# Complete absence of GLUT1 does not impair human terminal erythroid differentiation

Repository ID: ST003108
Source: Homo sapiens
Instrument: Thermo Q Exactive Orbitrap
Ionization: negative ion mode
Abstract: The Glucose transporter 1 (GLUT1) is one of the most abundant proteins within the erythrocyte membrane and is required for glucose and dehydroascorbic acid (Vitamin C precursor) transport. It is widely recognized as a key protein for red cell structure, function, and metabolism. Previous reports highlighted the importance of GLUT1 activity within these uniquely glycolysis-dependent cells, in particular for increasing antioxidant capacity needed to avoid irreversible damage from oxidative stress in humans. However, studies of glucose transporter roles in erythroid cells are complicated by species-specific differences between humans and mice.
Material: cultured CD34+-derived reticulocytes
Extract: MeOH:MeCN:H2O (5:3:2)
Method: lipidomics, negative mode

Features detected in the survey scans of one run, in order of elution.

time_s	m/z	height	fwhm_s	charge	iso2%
217	816.5333	8.1e4	20	-	-
217	681.5804	3.8e4	2	-	-
217	183.0041	1.7e4	6	-	-
218	680.5766	4.7e4	2	-	-
218	437.4368	2.9e4	2	-	-
218	936.7079	2.7e4	2	-	-
218	174.1129	1.8e4	10	-	-
218	327.1453	1.7e4	5	-	-
218	287.1505	2.0e4	3	-	-
218	717.7141	6.9e4	4	1	-
218	818.5337	2.9e4	17	-	-
218	299.0443	1.9e4	5	-	-
218	1158.1709	1.8e4	4	-	-
219	843.5514	1.3e5	21	-	-
219	819.5515	1.1e5	19	-	-
219	186.1130	2.2e4	48	-	-
219	209.9448	2.1e4	8	-	-
219	197.1542	1.7e4	3	-	-
219	655.5530	8.2e4	2	1	-
219	228.1240	2.6e4	35	-	-
219	165.0661	2.2e4	22	-	-
219	288.1821	1.8e4	5	-	-
219	139.0866	1.7e4	7	-	-
220	451.4526	7.1e4	3	1	-
220	793.6575	2.3e4	2	-	-
220	792.5305	6.1e4	17	1	-
220	535.5464	5.2e4	4	1	-
220	153.0912	1.9e4	10	-	-
220	371.2077	1.7e4	4	-	-
220	403.1980	1.6e4	3	-	-
220	876.1476	1.5e4	5	-	-
221	794.5486	6.4e4	18	-	-
221	789.7712	3.9e4	4	1	-
221	869.5668	2.7e4	15	-	-
221	818.5433	2.5e4	6	-	-
221	653.4601	2.5e4	6	-	-
221	845.6106	1.8e4	3	-	-
221	549.5622	4.4e4	5	1	-
221	606.4491	2.9e4	14	-	-
221	619.4835	2.4e4	9	-	-
221	788.5229	2.0e4	7	-	-
221	801.5052	1.8e4	7	-	-
221	519.3910	1.7e4	4	-	-
221	194.8530	1.6e4	3	-	-
222	298.2473	1.9e4	3	-	-
222	277.1447	1.5e4	3	-	-
222	161.9127	8.2e4	76	-	-
222	465.4679	2.7e4	4	-	-
222	271.1555	1.7e4	6	-	-
222	702.5435	2.1e4	9	-	-
222	283.1191	2.0e4	3	-	-
222	197.0815	1.8e4	8	-	-
223	683.5843	9.1e4	2	1	-
223	605.4465	6.4e4	29	-	-
223	759.7610	5.5e4	4	1	-
223	782.5467	2.9e4	14	-	-
223	211.0974	1.6e4	2	-	-
223	163.0868	1.6e4	2	-	-
223	198.1131	1.9e4	25	-	-
223	287.1504	1.7e4	5	-	-
223	804.6122	1.5e4	6	-	-
224	376.1854	1.9e4	16	-	-
224	425.3643	1.8e4	20	-	-
224	141.0911	1.6e4	7	-	-
224	577.5936	4.7e4	4	1	-
224	479.4839	3.5e4	2	-	-
224	691.5203	3.2e4	13	-	-
224	343.1918	2.5e4	68	-	-
224	389.2755	2.4e4	2	-	-
224	327.1813	2.1e4	3	-	-
224	131.0703	1.9e4	11	-	-
224	469.0297	1.9e4	7	-	-
224	225.1858	1.7e4	4	-	-
225	831.8185	3.6e4	4	-	-
225	255.1604	1.5e4	3	-	-
225	157.0610	1.9e4	40	-	-
225	453.3957	1.8e4	7	-	-
225	591.6092	4.2e4	4	1	-
226	493.4997	2.5e4	3	-	-
226	643.5766	2.4e4	7	-	-
226	176.9596	1.9e4	15	-	-
226	801.8081	4.9e4	4	1	-
227	170.0815	2.3e4	43	-	-
227	403.1980	1.9e4	3	-	-
227	471.2610	1.7e4	7	-	-
227	209.9448	2.2e4	3	-	-
227	211.0973	1.4e4	4	-	-
227	678.5535	7.1e4	14	-	-
227	299.0444	2.0e4	5	-	-
228	704.5698	1.2e5	14	-	-
228	619.6406	4.4e4	5	1	-
228	687.5792	2.4e4	7	1	-
228	873.8657	2.1e4	3	-	-
228	325.3113	1.9e4	5	-	-
228	1157.1709	2.0e4	13	-	-
228	225.1858	1.6e4	8	-	-
229	679.5483	6.7e4	13	1	-
229	195.1385	1.7e4	5	-	-
229	641.5732	1.2e5	14	1	-
229	144.0656	4.6e4	68	-	-
